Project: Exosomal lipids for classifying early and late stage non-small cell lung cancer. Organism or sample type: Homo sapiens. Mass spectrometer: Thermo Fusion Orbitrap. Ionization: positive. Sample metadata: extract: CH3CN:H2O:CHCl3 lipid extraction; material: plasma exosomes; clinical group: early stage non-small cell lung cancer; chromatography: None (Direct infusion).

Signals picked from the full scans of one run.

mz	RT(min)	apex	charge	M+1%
362.339	1.32	3.1e4	-	-
430.265	1.32	3.0e4	-	-
669.628	1.32	2.7e4	-	-
1213.798	1.41	6.3e4	-	-
590.392	1.41	3.2e4	-	-
193.159	1.50	3.2e4	-	-
278.186	1.50	2.8e4	-	-
786.601	1.59	6.8e5	-	-
499.305	1.59	4.1e4	-	-
338.342	1.68	9.5e6	-	-
874.786	1.68	4.0e5	-	-
815.700	1.68	3.4e4	-	-
723.588	1.68	3.3e4	-	-
902.817	1.77	1.9e5	-	-
703.867	1.95	4.3e4	-	-
682.806	1.95	4.1e4	-	-
528.912	1.95	3.9e4	-	-
598.848	1.95	3.6e4	-	-
744.852	1.95	3.1e4	-	-
185.117	2.03	4.2e4	-	-
424.897	2.03	4.0e4	-	-
600.883	2.03	3.7e4	-	-
776.599	2.12	4.2e4	-	-
804.551	2.12	3.1e4	-	-
345.231	2.21	6.5e4	-	-
505.174	2.21	4.0e4	-	-
546.831	2.21	3.8e4	-	-
359.204	2.21	3.5e4	-	-
211.169	2.30	4.2e4	-	-
369.199	2.30	3.6e4	-	-
338.342	2.66	9.8e6	-	-
316.212	2.66	4.4e6	-	-
193.122	2.66	2.2e6	1	11
195.102	2.66	1.4e6	1	10
244.263	2.66	1.2e6	1	14
221.154	2.66	1.0e6	1	12
368.425	2.66	5.3e5	1	23
209.117	2.66	4.8e5	1	14
255.159	2.66	4.8e5	1	14
369.384	2.66	4.5e5	1	22
272.295	2.66	4.0e5	1	17
249.185	2.66	3.4e5	1	17
258.279	2.66	3.0e5	1	20
179.107	2.66	3.0e5	-	-
283.190	2.66	2.9e5	1	16
411.431	2.66	2.8e5	1	31
304.285	2.66	2.8e5	1	18
223.133	2.66	2.4e5	-	-
228.269	2.66	2.2e5	-	-
694.496	2.66	2.1e5	1	49
239.128	2.66	2.0e5	-	-
225.112	2.66	1.9e5	-	-
230.248	2.66	1.8e5	-	-
331.224	2.66	1.8e5	-	-
217.159	2.66	1.8e5	-	-
161.096	2.66	1.7e5	-	-
277.216	2.66	1.7e5	-	-
271.154	2.66	1.7e5	-	-
692.480	2.66	1.7e5	1	34
241.143	2.66	1.5e5	-	-
333.204	2.66	1.4e5	-	-
271.274	2.66	1.4e5	-	-
1001.791	2.66	1.3e5	-	-
191.107	2.66	1.3e5	-	-
303.193	2.66	1.3e5	-	-
299.185	2.66	1.3e5	-	-
207.174	2.66	1.2e5	-	-
186.222	2.66	1.1e5	-	-
269.138	2.66	1.1e5	-	-
313.201	2.66	1.1e5	-	-
237.149	2.66	1.1e5	-	-
265.180	2.66	1.1e5	-	-
267.159	2.66	1.1e5	-	-
285.170	2.66	1.0e5	-	-
287.277	2.66	1.0e5	-	-
311.222	2.66	9.9e4	-	-
269.175	2.66	9.8e4	-	-
253.143	2.66	9.5e4	-	-
253.180	2.66	9.4e4	-	-
295.190	2.66	8.8e4	-	-
225.149	2.66	8.5e4	-	-
275.162	2.66	8.1e4	-	-
267.195	2.66	8.0e4	-	-
299.162	2.66	7.7e4	-	-
309.206	2.66	7.4e4	-	-
340.394	2.66	7.4e4	-	-
656.458	2.66	7.3e4	-	-
594.509	2.66	7.2e4	-	-
520.421	2.66	7.1e4	-	-
233.154	2.66	7.1e4	-	-
217.084	2.66	7.0e4	-	-
281.211	2.66	6.9e4	-	-
286.201	2.66	6.9e4	-	-
302.269	2.66	6.8e4	-	-
476.395	2.66	6.8e4	-	-
297.170	2.66	6.6e4	-	-
255.123	2.66	6.4e4	-	-
257.138	2.66	6.4e4	-	-
318.218	2.66	6.4e4	-	-
207.138	2.66	6.3e4	-	-
279.195	2.66	6.2e4	-	-
346.295	2.66	6.2e4	-	-
312.253	2.66	6.1e4	-	-
700.484	2.66	6.0e4	-	-
722.681	2.66	5.9e4	-	-
612.496	2.66	5.9e4	-	-
197.117	2.66	5.9e4	-	-
341.232	2.66	5.8e4	-	-
400.379	2.66	5.8e4	-	-
223.096	2.66	5.7e4	-	-
200.237	2.66	5.5e4	-	-
211.096	2.66	5.5e4	-	-
236.177	2.66	5.4e4	-	-
812.617	2.66	5.4e4	-	-
207.102	2.66	5.3e4	-	-
256.300	2.66	5.2e4	-	-
263.164	2.66	5.2e4	-	-
612.432	2.66	5.1e4	-	-
736.433	2.66	5.1e4	-	-
332.207	2.66	5.0e4	-	-
788.537	2.66	5.0e4	-	-
343.212	2.66	4.9e4	-	-
223.169	2.66	4.8e4	-	-
383.400	2.66	4.7e4	-	-
367.368	2.66	4.6e4	-	-
237.185	2.66	4.5e4	-	-
866.796	2.66	4.2e4	-	-
533.457	2.66	4.2e4	-	-
643.417	2.66	4.1e4	-	-
491.410	2.66	4.0e4	-	-
606.370	2.66	3.6e4	-	-
300.217	2.66	3.6e4	-	-
288.290	2.75	1.9e6	1	16
316.321	2.75	5.2e5	1	19
564.359	2.75	4.4e5	1	26
560.328	2.75	2.9e5	1	23
516.302	2.75	2.7e5	-	-
736.543	2.75	2.6e5	1	45
604.354	2.75	2.2e5	1	39
608.385	2.75	2.1e5	1	35
648.380	2.75	1.8e5	-	-
473.399	2.75	1.7e5	1	26
583.470	2.75	1.5e5	-	-
272.258	2.75	1.5e5	-	-
251.164	2.75	1.1e5	-	-
332.316	2.75	1.1e5	-	-
692.406	2.75	8.4e4	-	-
608.473	2.75	7.8e4	-	-
652.412	2.75	7.4e4	-	-
538.432	2.75	6.1e4	-	-
564.447	2.75	6.0e4	-	-
744.511	2.75	5.7e4	-	-
309.242	2.75	5.7e4	-	-
281.175	2.75	5.5e4	-	-
459.416	2.75	5.4e4	-	-
227.128	2.75	5.2e4	-	-
219.138	2.75	5.1e4	-	-
488.301	2.75	5.0e4	-	-
211.133	2.75	4.8e4	-	-
193.159	2.75	4.4e4	-	-
832.563	2.75	4.2e4	-	-
372.347	2.75	4.1e4	-	-
568.406	2.75	4.0e4	-	-
317.209	2.75	3.9e4	-	-
504.328	2.75	3.8e4	-	-
393.297	2.75	3.2e4	-	-
249.110	2.75	2.9e4	-	-
403.233	2.75	2.7e4	-	-
219.174	2.84	1.6e6	1	14
529.462	2.84	8.5e5	1	38
415.254	2.84	1.2e5	-	-
569.454	2.84	9.6e4	1	58
291.195	2.84	9.1e4	-	-
505.425	2.84	6.1e4	-	-
652.500	2.84	6.0e4	-	-
1057.916	2.84	5.3e4	-	-
566.463	2.84	4.6e4	-	-
327.217	2.84	4.1e4	-	-
319.300	2.84	3.9e4	-	-
270.206	2.84	3.8e4	-	-
228.232	2.84	3.0e4	-	-
344.228	2.93	3.0e6	1	15
388.254	2.93	2.7e6	1	17
432.280	2.93	2.1e6	1	20
476.307	2.93	1.4e6	1	23
300.202	2.93	1.3e6	-	-
327.201	2.93	8.9e5	1	12
520.333	2.93	8.0e5	1	25
282.191	2.93	5.0e5	-	-
548.504	2.93	3.8e5	1	38
283.175	2.93	3.7e5	-	-
371.228	2.93	3.3e5	-	-
578.514	2.93	3.3e5	1	39
404.329	2.93	2.6e5	-	-
472.275	2.93	2.6e5	-	-
326.217	2.93	2.3e5	-	-
428.249	2.93	1.7e5	-	-
430.265	2.93	1.5e5	-	-
564.499	2.93	1.4e5	1	40
474.291	2.93	1.0e5	-	-
